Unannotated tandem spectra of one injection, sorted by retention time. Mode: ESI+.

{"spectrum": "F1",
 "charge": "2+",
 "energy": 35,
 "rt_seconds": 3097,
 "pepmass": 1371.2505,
 "peak_mz": [1955.2419, 1965.4841, 1987.2335, 1911.5414, 1972.1908, 1913.7990, 1974.2574, 1966.5925, 1952.8954, 1976.1041, 1996.3136, 1889.9388, 1980.1810, 1983.4001, 1989.6746, 1888.5076, 1685.1251, 1956.1350, 1920.3737, 1957.3694, 1868.2487, 1971.4128],
 "i": [100, 64, 50, 44, 39, 35, 25, 24, 23, 20, 18, 18, 18, 17, 16, 15, 12, 12, 11, 11, 11, 9]}

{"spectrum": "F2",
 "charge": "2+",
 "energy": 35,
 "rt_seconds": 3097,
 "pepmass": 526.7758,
 "peak_mz": [887.4404, 562.3351, 491.2999, 735.4026, 788.4609, 444.2028, 318.1395, 166.0264, 247.0044, 265.2362, 806.4205, 430.2554, 503.6688, 659.4679, 638.4404],
 "i": [100, 75, 62, 32, 31, 23, 12, 9, 7, 4, 3, 3, 2, 2, 2]}

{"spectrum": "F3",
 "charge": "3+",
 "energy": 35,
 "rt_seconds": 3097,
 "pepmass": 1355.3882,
 "peak_mz": [1922.5466, 1966.9584, 1935.1451, 1891.9652, 1978.4899, 1948.0129, 1504.3779, 1883.3528, 1980.6062, 1990.5021, 1962.9733, 1997.1376, 1985.2921, 1958.2836, 1906.4760, 1495.3185, 1057.6042, 1838.3541, 1436.8772, 1795.8580, 1856.7220, 1552.9761],
 "i": [100, 44, 34, 28, 21, 21, 20, 14, 12, 11, 11, 10, 9, 9, 8, 7, 7, 6, 6, 6, 6, 5]}

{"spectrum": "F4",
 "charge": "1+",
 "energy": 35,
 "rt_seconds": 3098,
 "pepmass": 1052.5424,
 "peak_mz": [735.4052, 887.4729, 806.4808, 491.3315, 570.3282, 788.4457, 562.4132, 1034.4990, 869.5607, 859.4496, 471.3887, 326.1934, 643.3200, 641.4094],
 "i": [100, 55, 27, 21, 10, 10, 6, 6, 3, 3, 3, 3, 2, 2]}

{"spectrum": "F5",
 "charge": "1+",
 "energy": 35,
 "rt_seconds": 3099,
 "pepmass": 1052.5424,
 "peak_mz": [735.3710, 736.4817, 888.5399, 887.5122, 807.5267, 806.4342, 491.3248, 570.3354, 788.4178, 789.5146, 492.2508, 571.3458, 1035.5625, 562.4325, 326.3020, 641.3965, 869.4419, 870.4346, 1034.3428, 860.1058, 563.3218, 542.3591],
 "i": [100, 79, 46, 42, 21, 21, 17, 11, 11, 10, 8, 5, 5, 5, 4, 4, 3, 3, 3, 3, 2, 2]}

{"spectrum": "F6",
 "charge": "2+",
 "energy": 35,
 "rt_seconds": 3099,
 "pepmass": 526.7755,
 "peak_mz": [887.4365, 562.2774, 491.3070, 788.6249, 735.4466, 444.1912, 318.0771, 787.9583, 166.0002, 247.1323, 806.3683, 430.3184, 888.4973, 534.3431, 935.5430, 638.3123, 659.4401, 265.0645],
 "i": [100, 71, 52, 27, 26, 16, 12, 7, 7, 4, 4, 3, 3, 3, 3, 2, 2, 2]}

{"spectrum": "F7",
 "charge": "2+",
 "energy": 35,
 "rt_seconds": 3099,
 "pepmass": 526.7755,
 "peak_mz": [887.4541, 562.2921, 491.2866, 888.4982, 735.4074, 788.4056, 444.1542, 563.2814, 318.0801, 492.2568, 444.8040, 166.0506, 789.4758, 736.4837, 247.0391, 806.4023, 430.3170, 265.1464, 638.4728, 219.1613, 504.2076],
 "i": [100, 77, 72, 39, 25, 21, 21, 19, 14, 13, 10, 9, 9, 7, 5, 5, 4, 3, 3, 3, 2]}

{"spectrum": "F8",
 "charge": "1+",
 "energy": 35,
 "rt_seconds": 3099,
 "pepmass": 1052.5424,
 "peak_mz": [736.4377, 737.4715, 889.4692, 888.4360, 808.4795, 735.3094, 807.4142, 492.2921, 789.4572, 1036.5327, 491.2436, 570.3540, 887.4176, 790.3499, 493.3759, 571.4574, 572.3924, 806.4091, 563.3694, 870.1547, 564.1311, 1035.6333],
 "i": [100, 86, 65, 49, 31, 29, 27, 20, 12, 11, 11, 11, 10, 9, 8, 8, 6, 6, 6, 4, 4, 4]}

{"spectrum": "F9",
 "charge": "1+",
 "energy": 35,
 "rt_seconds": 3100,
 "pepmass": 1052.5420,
 "peak_mz": [735.4269, 887.4957, 736.4845, 806.4117, 888.5510, 491.3031, 788.4061, 570.3688, 807.4272, 562.3129, 1034.5225, 492.3399, 789.4106, 471.2721, 1035.6302, 326.2111, 641.4979, 859.4907],
 "i": [100, 47, 29, 26, 20, 18, 11, 10, 10, 6, 4, 3, 3, 3, 2, 2, 2, 2]}

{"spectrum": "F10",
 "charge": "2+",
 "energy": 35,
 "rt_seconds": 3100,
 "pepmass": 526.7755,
 "peak_mz": [887.4464, 562.2715, 491.2789, 735.5185, 444.1996, 788.3659, 318.2069, 166.1200, 246.9466, 806.5597, 430.3689, 888.5234, 265.2138, 659.3495, 534.2464, 415.2175, 444.9258],
 "i": [100, 74, 62, 29, 27, 24, 10, 7, 6, 6, 5, 3, 3, 3, 3, 2, 2]}

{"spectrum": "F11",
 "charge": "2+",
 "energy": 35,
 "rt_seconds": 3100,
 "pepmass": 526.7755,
 "peak_mz": [887.4520, 562.3140, 491.3237, 888.5743, 735.4066, 788.4153, 444.2345, 563.3642, 318.1521, 492.3455, 166.0898, 736.4575, 789.4114, 444.8406, 247.0903, 265.2269, 430.5457, 638.4305, 806.5137, 534.2413],
 "i": [100, 86, 60, 37, 26, 22, 21, 15, 14, 12, 9, 8, 7, 7, 5, 4, 3, 2, 2, 2]}

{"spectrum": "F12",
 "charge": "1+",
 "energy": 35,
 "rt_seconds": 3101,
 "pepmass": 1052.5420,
 "peak_mz": [736.4607, 888.5082, 735.4241, 737.4037, 807.4379, 889.5677, 887.5896, 491.3144, 806.4094, 492.2890, 789.4834, 571.4058, 808.4878, 570.3292, 1035.5159, 562.3529, 563.3257, 1036.4484, 788.5762, 860.5656, 790.4976, 493.3985],
 "i": [100, 52, 38, 26, 26, 18, 16, 12, 12, 10, 9, 8, 8, 7, 5, 4, 4, 4, 4, 3, 3, 2]}

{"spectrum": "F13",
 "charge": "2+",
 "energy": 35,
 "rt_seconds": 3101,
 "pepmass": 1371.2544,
 "peak_mz": [1976.4086, 1923.0018, 1897.2844, 1960.6609, 1971.2845, 1987.6869, 1973.2194, 1972.1814, 1984.3485, 1939.3230, 1965.7152, 1999.7263, 1907.8235, 1903.7867, 1954.4218, 1896.3450, 1987.0048, 1992.1156, 1938.1199, 1969.6310, 1355.2175, 1879.0056],
 "i": [100, 86, 68, 52, 32, 27, 26, 24, 18, 16, 16, 14, 14, 14, 12, 12, 12, 12, 12, 10, 10, 10]}

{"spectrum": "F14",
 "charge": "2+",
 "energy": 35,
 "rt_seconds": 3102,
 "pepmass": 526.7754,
 "peak_mz": [887.4283, 562.2505, 491.3123, 888.4887, 735.3827, 788.3861, 444.3375, 563.2922, 318.0991, 492.3333, 736.3958, 165.9975, 789.4032, 247.0745, 517.8793, 265.2225, 430.4154, 415.3691, 659.5741, 638.1928, 806.4293],
 "i": [100, 88, 76, 37, 29, 25, 24, 21, 17, 14, 10, 9, 9, 6, 5, 5, 5, 3, 3, 3, 3]}

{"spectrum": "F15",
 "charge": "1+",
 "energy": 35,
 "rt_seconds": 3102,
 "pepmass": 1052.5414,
 "peak_mz": [736.4285, 737.4548, 888.4817, 889.3973, 735.3707, 807.5118, 492.3302, 491.2209, 808.4409, 887.4727, 789.4491, 806.5284, 571.2136, 570.2423, 562.3868, 572.4275, 563.4469, 790.3858, 861.2214, 493.3344, 870.6278, 1036.5701],
 "i": [100, 46, 43, 35, 30, 29, 12, 12, 12, 12, 10, 9, 9, 7, 6, 6, 5, 4, 4, 4, 4, 4]}

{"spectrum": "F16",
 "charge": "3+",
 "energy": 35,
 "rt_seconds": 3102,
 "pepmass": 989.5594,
 "peak_mz": [1892.6305, 1942.5632, 1965.5680, 1945.9210, 1955.5795, 1979.4198, 1961.7430, 1977.2618, 1999.8738, 1786.4708, 974.5043, 1964.2819, 1918.2887, 1949.0048, 1986.0199, 1972.2274, 1995.3495, 1940.1974, 1901.7225, 1984.0841, 1887.2463, 1067.3977],
 "i": [100, 60, 41, 30, 27, 26, 20, 13, 13, 13, 12, 12, 12, 12, 11, 10, 10, 10, 9, 9, 8, 8]}

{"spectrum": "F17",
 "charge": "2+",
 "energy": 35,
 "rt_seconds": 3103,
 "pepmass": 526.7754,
 "peak_mz": [887.4581, 562.2803, 491.3171, 888.4705, 563.3041, 735.3616, 492.3336, 736.4223, 788.4572, 318.1453, 444.2032, 789.3950, 444.8890, 889.4548, 166.0102, 246.9641, 517.7170, 265.2303, 430.6815, 219.1513, 564.3188, 659.3758],
 "i": [100, 86, 70, 67, 34, 34, 24, 19, 18, 17, 16, 14, 12, 12, 10, 7, 5, 4, 4, 3, 3, 3]}

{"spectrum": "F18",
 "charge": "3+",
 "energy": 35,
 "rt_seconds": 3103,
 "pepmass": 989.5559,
 "peak_mz": [1919.0038, 1985.5653, 1932.7345, 954.6578, 1877.8694, 1803.7756, 1992.1295, 1890.5486, 1948.7850, 1971.1725, 1990.3850, 1976.5153, 1996.4891, 1959.4324, 653.3770, 1980.4363, 843.1089, 1954.7679, 1105.3209, 1921.8690, 1282.8561, 1960.4347],
 "i": [100, 41, 38, 19, 19, 18, 15, 13, 12, 12, 12, 11, 10, 10, 9, 9, 8, 8, 7, 7, 7, 7]}

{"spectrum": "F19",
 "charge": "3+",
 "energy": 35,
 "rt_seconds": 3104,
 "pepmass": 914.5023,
 "peak_mz": [1057.5432, 653.3551, 1914.1193, 1045.0349, 1032.6587, 842.9780, 864.7730, 1925.4657, 1994.5392, 1959.4324, 1134.1559, 1983.0294, 1996.8632, 1972.1555, 1883.8557, 970.4541, 1993.2113, 1953.9818, 1684.8583, 1995.3977, 858.6780, 635.3611],
 "i": [100, 94, 87, 79, 69, 65, 60, 56, 43, 37, 34, 27, 24, 23, 23, 20, 19, 18, 17, 16, 15, 15]}

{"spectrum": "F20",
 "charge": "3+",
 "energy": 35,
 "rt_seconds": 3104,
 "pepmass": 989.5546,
 "peak_mz": [1959.8868, 1913.7531, 1970.4700, 1961.4738, 954.4039, 1994.3201, 1973.7301, 1104.9733, 1125.8004, 1157.4918, 1990.9735, 1917.1038, 1985.9968, 1032.4297, 1999.8705, 842.9858, 1871.9901, 1958.2839, 1978.1893, 1930.4547, 1122.9036, 1963.2937],
 "i": [100, 80, 80, 44, 28, 26, 19, 18, 17, 16, 15, 15, 14, 14, 13, 13, 13, 12, 12, 10, 10, 10]}

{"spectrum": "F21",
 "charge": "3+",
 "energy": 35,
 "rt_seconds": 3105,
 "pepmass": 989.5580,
 "peak_mz": [954.6431, 843.1658, 653.3419, 1282.6589, 1982.9188, 1998.6576, 1105.0386, 1987.5822, 1157.5503, 1032.6318, 1105.7153, 1283.7673, 1066.8904, 1965.3236, 1958.8256, 1985.0345, 1982.1292, 1761.5953, 1974.7147, 1177.6357, 1975.7238, 921.6398],
 "i": [100, 61, 58, 48, 47, 39, 39, 38, 34, 33, 27, 17, 17, 16, 15, 13, 12, 12, 12, 12, 11, 10]}

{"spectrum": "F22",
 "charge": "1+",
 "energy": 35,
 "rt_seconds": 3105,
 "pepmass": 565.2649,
 "peak_mz": [360.1842, 450.0912, 245.1044, 422.1787, 303.1423, 217.1326],
 "i": [100, 73, 29, 11, 7, 5]}

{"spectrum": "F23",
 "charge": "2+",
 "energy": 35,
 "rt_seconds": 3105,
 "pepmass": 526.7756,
 "peak_mz": [888.4774, 562.3172, 491.3137, 887.4211, 563.2689, 735.4608, 492.3212, 444.4228, 789.4280, 788.3647, 736.4482, 318.1530, 889.5283, 247.1275, 166.0620, 518.2109, 319.2575, 564.3436, 265.2178, 431.1321, 445.3334, 638.4258],
 "i": [100, 87, 86, 86, 53, 38, 33, 31, 30, 21, 17, 17, 15, 8, 8, 8, 7, 6, 5, 5, 4, 4]}

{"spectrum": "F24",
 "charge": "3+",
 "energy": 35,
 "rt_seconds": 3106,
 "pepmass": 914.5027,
 "peak_mz": [842.9350, 1981.7712, 1957.4796, 1971.5300, 1057.6398, 653.5342, 1045.1738, 855.6989, 1922.8422, 1920.8182, 1134.1106, 970.6174, 864.6683, 1032.6547, 1913.0574, 1614.7268, 1989.3278, 1976.9410, 1917.1393, 799.3243, 1968.2069, 1987.8558],
 "i": [100, 89, 77, 72, 72, 67, 58, 57, 50, 48, 41, 34, 33, 32, 26, 24, 21, 21, 20, 18, 17, 15]}

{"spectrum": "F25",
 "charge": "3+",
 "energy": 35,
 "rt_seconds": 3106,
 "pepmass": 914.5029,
 "peak_mz": [1057.5563, 1045.1711, 842.9083, 653.3561, 1032.6271, 1918.5070, 864.8741, 1919.5941, 970.6668, 855.6753, 635.5488, 843.5829, 1058.4995, 1614.9734, 1976.2513, 1133.9995, 1020.7603, 833.9767, 475.2715, 1156.4529, 1134.7495, 891.3579],
 "i": [100, 88, 80, 75, 63, 43, 42, 40, 31, 22, 18, 18, 17, 16, 15, 14, 13, 13, 12, 11, 11, 10]}

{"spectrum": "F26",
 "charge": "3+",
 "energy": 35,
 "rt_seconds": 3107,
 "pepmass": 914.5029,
 "peak_mz": [1933.4498, 1992.7825, 1980.5436, 1977.7767, 1936.2762, 1910.1809, 1927.8558, 1931.9735, 1922.1678, 1944.9314, 1961.8370, 855.4601, 1977.1241, 1966.1469, 1949.0651, 1596.8917, 1874.5314, 1912.2880, 1990.1627, 1969.2390, 1918.7130, 1932.6722],
 "i": [100, 75, 71, 50, 45, 43, 34, 31, 30, 27, 26, 25, 24, 22, 16, 15, 14, 13, 13, 12, 11, 10]}

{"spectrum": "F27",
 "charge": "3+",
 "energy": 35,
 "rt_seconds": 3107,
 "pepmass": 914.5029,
 "peak_mz": [653.4389, 843.2521, 1057.5723, 865.0603, 1990.9427, 1045.5718, 1044.8956, 1032.5980, 1956.3434, 1975.3053, 1058.6753, 1134.4701, 970.7195, 1996.7958, 1033.6516, 793.7401, 1974.1311, 654.3668, 1614.9811, 856.0149, 1926.5676, 636.4313],
 "i": [100, 88, 81, 73, 69, 53, 50, 46, 41, 37, 37, 33, 32, 31, 27, 26, 24, 22, 22, 20, 20, 16]}

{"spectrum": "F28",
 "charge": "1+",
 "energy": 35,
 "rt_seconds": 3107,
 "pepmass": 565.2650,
 "peak_mz": [360.1616, 450.1464, 245.1344, 422.2095, 303.1407, 217.1583, 547.2257],
 "i": [100, 91, 27, 10, 6, 5, 2]}

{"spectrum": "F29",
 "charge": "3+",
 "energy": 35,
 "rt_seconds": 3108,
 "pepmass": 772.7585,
 "peak_mz": [723.0988, 1259.7186, 1971.5919, 630.3840, 1997.2777, 1057.6664, 1972.2396, 1991.9197, 908.5167, 1977.2834, 1084.1003, 1966.8229, 580.9317, 921.4650, 1832.6532, 1980.5964, 1928.7809, 1901.2640, 1916.6833, 1981.9542, 809.3154, 1878.6976],
 "i": [100, 51, 50, 50, 50, 42, 42, 36, 31, 23, 19, 19, 14, 14, 13, 12, 12, 11, 10, 10, 10, 9]}

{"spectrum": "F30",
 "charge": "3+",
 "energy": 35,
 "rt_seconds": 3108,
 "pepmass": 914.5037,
 "peak_mz": [1976.1184, 1970.1134, 1044.9265, 1984.1267, 1994.7487, 855.7382, 1962.7118, 864.7916, 1032.7314, 1943.8733, 1057.6139, 843.0590, 653.4897, 1980.2042, 1964.1749, 1939.8090, 1968.2365, 1901.9310, 1134.0891, 1932.6100, 1949.1688, 798.9822],
 "i": [100, 19, 18, 17, 17, 16, 15, 13, 12, 12, 10, 9, 8, 8, 7, 6, 6, 6, 5, 5, 5, 5]}

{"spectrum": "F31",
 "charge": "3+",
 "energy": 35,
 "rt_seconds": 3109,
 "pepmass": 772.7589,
 "peak_mz": [1996.2838, 1888.0233, 1960.1824, 1958.7728, 1814.3129, 1869.1434, 1992.6964, 1935.8240, 1057.6521, 1843.5281, 723.0266, 1908.8381, 1945.8492, 1998.4329, 1986.3195, 1930.0964, 1974.1512, 630.4410, 1915.0066, 690.3941, 1985.1975, 1962.8108],
 "i": [100, 42, 33, 20, 19, 12, 11, 11, 10, 9, 9, 9, 9, 9, 9, 8, 8, 8, 8, 7, 7, 7]}

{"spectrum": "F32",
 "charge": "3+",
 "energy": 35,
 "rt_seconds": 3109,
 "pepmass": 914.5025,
 "peak_mz": [1983.2384, 1961.4091, 1980.2780, 1988.1786, 1989.4358, 843.0623, 1996.4938, 653.4229, 1895.5082, 1057.5149, 1882.5852, 855.8984, 1044.9408, 864.8364, 1032.6064, 1973.8087, 1971.3586, 1949.6550, 1134.3749, 1045.7258, 1940.8895, 1387.7574],
 "i": [100, 84, 52, 44, 34, 34, 33, 26, 23, 22, 22, 20, 20, 18, 16, 13, 12, 12, 10, 10, 9, 9]}

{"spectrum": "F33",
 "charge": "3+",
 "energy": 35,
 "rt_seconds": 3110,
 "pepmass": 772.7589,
 "peak_mz": [723.1766, 630.4835, 1970.5170, 1057.5691, 1259.6355, 908.5247, 1084.2769, 580.8682, 1994.2826, 1260.7277, 475.3301, 583.4952, 921.3210, 1058.6011, 1032.6702, 1966.5642, 1160.6758, 1985.3801, 1815.9626, 1927.8722, 1061.5570, 1984.2338],
 "i": [100, 82, 56, 37, 33, 28, 23, 13, 13, 12, 10, 10, 9, 9, 7, 7, 6, 6, 6, 6, 5, 5]}

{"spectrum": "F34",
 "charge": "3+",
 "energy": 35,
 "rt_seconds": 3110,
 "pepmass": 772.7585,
 "peak_mz": [1981.2738, 1989.5013, 1997.4135, 1990.4777, 1971.9515, 1994.7760, 1930.5612, 1961.9613, 630.4163, 1980.0323, 1881.8831, 1896.7841, 1963.2483, 1985.2170, 1873.8636, 1953.7279, 1952.6599, 1827.0569, 723.3560, 1998.5001, 1897.6820, 1949.1417],
 "i": [100, 58, 23, 19, 18, 17, 14, 14, 12, 11, 11, 9, 8, 7, 7, 6, 6, 6, 5, 5, 5, 4]}

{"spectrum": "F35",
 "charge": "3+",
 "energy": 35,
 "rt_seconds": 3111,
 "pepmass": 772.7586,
 "peak_mz": [723.1542, 630.5018, 1259.6815, 1057.5090, 908.5156, 1084.2312, 1893.8641, 1969.7765, 1986.8489, 1260.6318, 580.9986, 475.3110, 1058.6333, 1160.5452, 583.5350, 690.0525, 1034.5854, 809.5656, 909.6313, 922.1568, 921.4526, 1999.7631],
 "i": [100, 83, 37, 34, 29, 27, 19, 17, 16, 13, 13, 11, 10, 10, 9, 9, 8, 8, 7, 6, 6, 6]}

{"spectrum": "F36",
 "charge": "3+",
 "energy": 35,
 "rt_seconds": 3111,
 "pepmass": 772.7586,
 "peak_mz": [1949.7410, 1955.4520, 1994.5096, 1972.0917, 1944.5956, 1982.8718, 722.9817, 1979.6014, 1935.4869, 1998.9611, 1996.9691, 1259.8585, 1915.9979, 630.2012, 1810.1595, 1057.4204, 1954.3751, 1997.7054, 995.4136, 1946.9325, 1838.1272, 1868.1145],
 "i": [100, 49, 42, 40, 31, 23, 16, 11, 9, 9, 8, 6, 5, 5, 5, 4, 4, 4, 4, 4, 4, 4]}

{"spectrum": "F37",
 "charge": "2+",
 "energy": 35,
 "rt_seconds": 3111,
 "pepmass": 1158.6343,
 "peak_mz": [1259.6221, 1057.5906, 1982.5253, 1957.3131, 1954.4714, 1822.7493, 1084.0752, 1999.2177, 1842.0389, 1964.4159, 1940.8995, 1916.4401, 1969.3678, 1950.9039, 1007.4630, 1008.5868, 1857.5847, 908.6003, 682.4640, 683.4942, 1990.6334, 1987.6176],
 "i": [100, 63, 31, 23, 15, 12, 12, 11, 11, 11, 8, 8, 8, 7, 7, 7, 7, 7, 7, 6, 6, 6]}

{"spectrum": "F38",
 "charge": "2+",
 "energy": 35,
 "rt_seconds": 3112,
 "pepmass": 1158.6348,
 "peak_mz": [1994.0497, 1949.5564, 1984.7820, 1899.3142, 1008.6309, 1871.9045, 1924.1261, 1976.9417, 683.5735, 1980.6942, 1981.6766, 682.5308, 1964.5138, 1967.3748, 1965.4462, 1902.8191, 1977.7458, 1960.4796, 1007.9965, 1921.8269, 1911.7469, 1837.8606],
 "i": [100, 34, 15, 12, 9, 9, 9, 9, 7, 7, 6, 6, 6, 5, 5, 4, 4, 4, 4, 4, 3, 3]}

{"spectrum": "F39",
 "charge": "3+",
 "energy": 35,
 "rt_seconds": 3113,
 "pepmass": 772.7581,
 "peak_mz": [723.0088, 630.3646, 1995.0559, 1995.8577, 1057.5522, 1259.6078, 908.6106, 1084.0514, 1943.0632, 583.3483, 1160.5977, 1032.7056, 809.5067, 475.3838, 1946.2551, 580.8947, 921.4473, 1970.6057, 1039.4690, 1969.1420, 454.8671, 1260.5842],
 "i": [100, 68, 44, 40, 35, 32, 29, 24, 15, 11, 10, 9, 9, 9, 8, 8, 8, 7, 7, 7, 6, 6]}

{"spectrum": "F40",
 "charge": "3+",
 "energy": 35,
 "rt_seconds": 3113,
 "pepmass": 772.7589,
 "peak_mz": [1938.5906, 1989.6179, 1927.7045, 1982.8450, 1983.5477, 1973.5511, 1970.4286, 1996.0110, 1998.2870, 1914.7258, 723.1025, 759.3923, 1942.2858, 630.2658, 1866.1835, 1057.5720, 1984.3513, 1925.6251, 1895.9921, 1974.6429, 1992.1620, 1972.8932],
 "i": [100, 67, 39, 32, 32, 31, 31, 27, 26, 18, 17, 14, 14, 13, 10, 9, 7, 6, 6, 6, 5, 5]}

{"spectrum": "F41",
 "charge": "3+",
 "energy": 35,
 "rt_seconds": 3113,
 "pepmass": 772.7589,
 "peak_mz": [723.1367, 630.3321, 1259.6945, 1057.5674, 1084.3801, 1941.4283, 908.5643, 630.9907, 583.4272, 580.7262, 475.2505, 1260.7108, 809.5351, 1032.5925, 922.1188, 1951.9830, 1058.7024, 1966.4244, 1993.0258, 1989.8810, 1034.3209, 921.4245],
 "i": [100, 77, 53, 41, 29, 27, 27, 16, 14, 13, 12, 12, 9, 9, 9, 9, 8, 8, 8, 8, 7, 7]}

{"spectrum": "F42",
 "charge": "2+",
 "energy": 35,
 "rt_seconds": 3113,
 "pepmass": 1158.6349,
 "peak_mz": [1259.6633, 1057.5743, 1995.9387, 1979.3248, 1989.8674, 1967.1683, 1885.4384, 1241.6877, 1084.0317, 683.3135, 682.4302, 1842.2610, 1985.1503, 1938.3538, 1975.6614, 1841.6552, 1142.6538, 908.5233, 1007.5935, 1008.5361, 1959.3619, 1075.1262],
 "i": [100, 82, 32, 32, 18, 12, 11, 9, 9, 8, 7, 7, 6, 6, 6, 6, 6, 6, 5, 5, 5, 4]}

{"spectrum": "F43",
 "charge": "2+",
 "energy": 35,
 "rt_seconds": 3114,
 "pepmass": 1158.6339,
 "peak_mz": [1259.6313, 1057.5811, 1260.6434, 1974.0491, 1999.7839, 1941.8171, 1058.5096, 1901.0118, 1241.7263, 1084.0929, 1841.9711, 1143.6464, 1009.5972, 1993.7203, 1007.6086, 1931.7650, 1998.6366, 682.4090, 1897.6954, 1968.8385, 1843.1171, 1084.6970],
 "i": [100, 82, 25, 17, 16, 13, 13, 10, 9, 9, 9, 8, 8, 7, 7, 7, 6, 6, 5, 5, 4, 4]}

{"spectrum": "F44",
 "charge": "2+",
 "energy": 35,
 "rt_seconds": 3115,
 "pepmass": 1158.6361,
 "peak_mz": [1259.7708, 1057.5703, 1962.1980, 1960.0994, 1998.9728, 1241.6328, 1084.0906, 1841.9338, 1961.4103, 1985.9001, 1008.6486, 682.4562, 1259.1207, 1007.4775, 1840.0834, 1937.9989, 1009.6711, 1977.3202, 1990.8138, 1951.2723, 1075.2607, 1713.9149],
 "i": [100, 99, 24, 21, 18, 15, 14, 13, 12, 11, 10, 9, 9, 8, 8, 7, 7, 6, 5, 5, 5, 5]}

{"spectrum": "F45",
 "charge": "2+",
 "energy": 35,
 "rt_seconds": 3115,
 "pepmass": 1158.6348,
 "peak_mz": [1934.7885, 1984.5725, 683.4335, 1008.5930, 1999.6420, 1927.8098, 1009.5896, 1945.1132, 682.4230, 1966.9690, 1969.6155, 1987.8245, 1956.9998, 1994.5676, 1977.8298, 684.4088, 1938.4530, 1964.3792, 1007.6277, 1973.2950, 583.4576, 1979.9037],
 "i": [100, 99, 93, 90, 82, 54, 52, 50, 46, 42, 40, 39, 32, 32, 28, 23, 22, 22, 21, 21, 20, 18]}

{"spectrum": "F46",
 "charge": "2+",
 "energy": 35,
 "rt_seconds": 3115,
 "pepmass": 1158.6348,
 "peak_mz": [1259.7111, 1057.5544, 1999.4293, 1260.7288, 1981.9579, 1966.1171, 1993.6570, 1058.6082, 1084.2144, 1974.8280, 1960.7006, 1842.0115, 1924.3536, 1242.6938, 1143.6123, 1241.7930, 1007.6914, 682.4174, 865.6814, 1952.8453, 1843.0397, 908.4922],
 "i": [100, 76, 30, 21, 20, 18, 17, 14, 12, 12, 10, 8, 7, 7, 6, 6, 5, 4, 4, 4, 4, 4]}

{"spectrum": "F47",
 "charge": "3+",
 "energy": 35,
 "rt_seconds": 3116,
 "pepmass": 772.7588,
 "peak_mz": [723.2968, 630.5165, 1057.6415, 1084.4543, 1259.6989, 908.5120, 1260.6699, 922.0621, 1058.5917, 581.0140, 1978.7279, 583.3499, 475.3052, 921.4492, 909.6183, 1160.5920, 1032.5411, 809.4838, 1783.4591, 1920.3070, 1035.1171, 690.2789],
 "i": [100, 49, 36, 30, 22, 18, 18, 12, 11, 10, 10, 9, 7, 6, 6, 6, 5, 4, 3, 3, 3, 3]}

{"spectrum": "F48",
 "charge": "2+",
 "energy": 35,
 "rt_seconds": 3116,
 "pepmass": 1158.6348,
 "peak_mz": [1260.7219, 1057.5781, 1259.6763, 1058.5830, 1994.6238, 1989.7528, 1903.2736, 1987.7841, 1242.7626, 1261.9519, 1059.6088, 1084.6725, 1842.9894, 1904.8861, 1959.1378, 1946.2795, 1241.8138, 1009.5962, 1243.6758, 1928.7010, 1007.6294, 683.5444],
 "i": [100, 78, 76, 72, 38, 29, 22, 15, 14, 12, 11, 11, 11, 10, 10, 8, 8, 8, 7, 6, 6, 6]}

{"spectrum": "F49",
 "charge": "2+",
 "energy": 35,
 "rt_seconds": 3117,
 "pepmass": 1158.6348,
 "peak_mz": [1991.4075, 1978.5823, 1008.5742, 1940.0331, 683.4918, 1966.0271, 682.4861, 1937.5779, 684.3954, 1942.1946, 1898.6473, 1140.5531, 1987.9911, 1986.7600, 1009.6578, 1007.4894, 1994.5333, 1924.0692, 961.5120, 1998.7698, 1058.3817, 1925.6542],
 "i": [100, 27, 26, 17, 14, 12, 10, 9, 8, 5, 5, 5, 5, 5, 5, 5, 4, 4, 3, 3, 3, 2]}

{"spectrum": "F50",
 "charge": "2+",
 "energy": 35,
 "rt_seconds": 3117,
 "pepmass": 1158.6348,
 "peak_mz": [1259.6613, 1057.6052, 1260.6949, 1058.5571, 1985.9406, 1957.7931, 1841.9119, 1241.7710, 1084.2506, 1143.6910, 1751.7302, 1996.5140, 682.4883, 1983.0421, 1009.6562, 1242.8369, 1843.0597, 1966.4259, 1973.3473, 1007.5964, 1008.4806, 908.5879],
 "i": [100, 84, 34, 23, 14, 14, 10, 10, 10, 9, 9, 8, 7, 7, 7, 6, 6, 5, 5, 5, 5, 5]}

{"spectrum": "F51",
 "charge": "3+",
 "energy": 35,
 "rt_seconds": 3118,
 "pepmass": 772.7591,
 "peak_mz": [723.2900, 630.5622, 1057.6196, 1997.3983, 1084.3291, 908.5374, 1259.6190, 1992.0941, 1058.5784, 921.7222, 1926.4916, 1260.7614, 1958.3363, 909.5424, 580.7899, 1160.6560, 1973.7504, 475.2449, 1980.0984, 583.4243, 724.3597, 1034.7517],
 "i": [100, 59, 31, 27, 24, 22, 22, 15, 14, 14, 11, 9, 7, 7, 7, 7, 6, 6, 6, 6, 5, 5]}

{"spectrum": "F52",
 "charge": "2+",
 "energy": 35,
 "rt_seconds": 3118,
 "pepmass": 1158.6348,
 "peak_mz": [1996.8153, 1260.7393, 1981.6771, 1259.6833, 1057.5793, 1058.6045, 1945.2667, 1059.6558, 1877.3553, 1979.6570, 1961.9075, 1261.7806, 1084.7882, 1982.6664, 1929.2728, 1890.3588, 1007.6130, 1843.9244, 1242.7810, 1970.7294, 682.5115, 1009.7513],
 "i": [100, 80, 70, 66, 64, 61, 36, 20, 19, 18, 16, 15, 14, 13, 12, 12, 10, 10, 9, 9, 9, 8]}

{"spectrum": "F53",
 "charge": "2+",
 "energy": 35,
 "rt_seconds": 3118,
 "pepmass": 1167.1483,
 "peak_mz": [1961.6381, 1981.8583, 1945.3344, 1979.3053, 1963.6202, 1990.3060, 1906.4935, 1996.7692, 1998.5389, 1980.8743, 1923.7897, 1993.8103, 1971.4889, 1984.3572, 1938.2906, 1974.2678, 1997.8881, 1982.6959, 1987.7157, 1951.2511, 1889.5808, 1919.8928],
 "i": [100, 46, 39, 29, 23, 22, 21, 17, 17, 14, 14, 14, 13, 10, 10, 10, 8, 7, 7, 6, 6, 6]}

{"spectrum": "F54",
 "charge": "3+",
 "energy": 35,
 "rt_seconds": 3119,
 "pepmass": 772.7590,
 "peak_mz": [723.2152, 630.5054, 1057.5472, 1259.6925, 1084.6562, 908.5154, 1260.7030, 1058.5901, 1083.9833, 580.7675, 921.9980, 1921.9176, 921.3564, 909.5635, 1888.1453, 583.4339, 475.2771, 809.5097, 1160.6184, 529.3618, 1964.4335, 1034.8616],
 "i": [100, 57, 32, 27, 25, 20, 16, 13, 12, 11, 9, 8, 7, 7, 7, 7, 6, 6, 5, 5, 5, 5]}

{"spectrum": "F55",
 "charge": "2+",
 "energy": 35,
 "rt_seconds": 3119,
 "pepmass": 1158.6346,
 "peak_mz": [1260.6674, 1057.6050, 1259.6497, 1058.5916, 1998.3562, 1981.9200, 1843.0338, 1972.7294, 1242.7900, 1084.4916, 1241.8115, 1143.6365, 1957.0270, 1931.7615, 1008.5625, 1059.7007, 682.4456, 1261.7113, 1007.5781, 683.4817, 1991.7592, 1243.7128],
 "i": [100, 74, 73, 68, 59, 24, 15, 15, 13, 12, 12, 11, 10, 9, 9, 9, 8, 8, 7, 7, 7, 6]}

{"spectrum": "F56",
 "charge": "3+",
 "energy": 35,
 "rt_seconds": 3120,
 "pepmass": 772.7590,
 "peak_mz": [723.5183, 630.6644, 1058.5967, 1084.9810, 1260.6638, 1992.8508, 1057.5354, 908.6371, 631.4774, 1893.0382, 1084.3711, 1059.6372, 922.5742, 581.2217, 921.7459, 1259.7430, 1261.7448, 1975.2097, 475.4589, 909.5457, 454.9965, 529.5854],
 "i": [100, 40, 22, 22, 21, 15, 15, 12, 11, 11, 11, 11, 10, 10, 10, 10, 9, 9, 9, 8, 7, 6]}

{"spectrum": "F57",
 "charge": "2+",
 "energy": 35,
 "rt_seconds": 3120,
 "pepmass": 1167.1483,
 "peak_mz": [1999.2548, 1994.5876, 1936.8459, 1949.5739, 1996.2709, 1902.7151, 1997.1932, 1979.9939, 1894.1031, 1914.1747, 1946.2333, 1965.8528, 1978.9109, 1847.2797, 1982.5963, 1971.3884, 1156.0100, 1325.2607, 1934.3928, 1974.9803, 1973.2777, 1944.1100],
 "i": [100, 68, 31, 22, 21, 15, 13, 13, 11, 11, 10, 9, 9, 8, 8, 7, 7, 7, 7, 7, 7, 7]}

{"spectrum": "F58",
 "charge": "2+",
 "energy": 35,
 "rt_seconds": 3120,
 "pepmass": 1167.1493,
 "peak_mz": [1966.4552, 1997.4860, 1994.2518, 1976.5878, 1968.2546, 1980.9833, 1920.7463, 1870.2805, 1977.6273, 1939.3739, 1949.4786, 1776.4701, 1971.6930, 1987.2035, 1982.6974, 1894.5574, 1876.7726, 1845.1603, 1981.7220, 1960.1335, 1935.6923, 1873.4215],
 "i": [100, 68, 40, 38, 37, 34, 30, 23, 22, 22, 20, 19, 18, 18, 17, 14, 14, 13, 13, 11, 10, 10]}

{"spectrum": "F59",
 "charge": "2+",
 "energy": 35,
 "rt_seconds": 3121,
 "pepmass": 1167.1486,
 "peak_mz": [1981.7606, 1984.0060, 1934.6471, 1989.8776, 1937.3351, 1953.0677, 1995.2311, 1991.7908, 1988.9398, 1997.9094, 1950.3824, 1879.6639, 1910.0192, 1911.4161, 1926.6642, 1916.3708, 1971.9670, 1980.0344, 1993.3468, 1935.9471, 1780.7174, 1940.0013],
 "i": [100, 61, 47, 40, 25, 13, 10, 9, 8, 8, 7, 7, 6, 6, 6, 6, 6, 5, 5, 5, 5, 5]}

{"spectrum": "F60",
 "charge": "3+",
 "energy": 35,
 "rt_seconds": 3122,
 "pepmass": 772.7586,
 "peak_mz": [723.6311, 630.7391, 1904.7811, 1085.2203, 1963.5310, 1260.6945, 1984.3519, 1261.6108, 1058.6130, 1957.2410, 908.6024, 1059.5846, 909.5144, 922.1656, 1057.6167, 631.5174, 1915.6056, 581.1014, 1259.4978, 475.1099, 1979.2240, 858.3715],
 "i": [100, 49, 49, 34, 29, 19, 18, 18, 16, 16, 14, 13, 11, 11, 11, 10, 9, 9, 9, 7, 6, 6]}

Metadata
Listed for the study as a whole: food metagenome, blank sample
Instrument: LTQ-FT (Thermo Fisher Scientific)
This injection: food: Lactic acid bacteria beverages; organism: food metagenome
Dataset: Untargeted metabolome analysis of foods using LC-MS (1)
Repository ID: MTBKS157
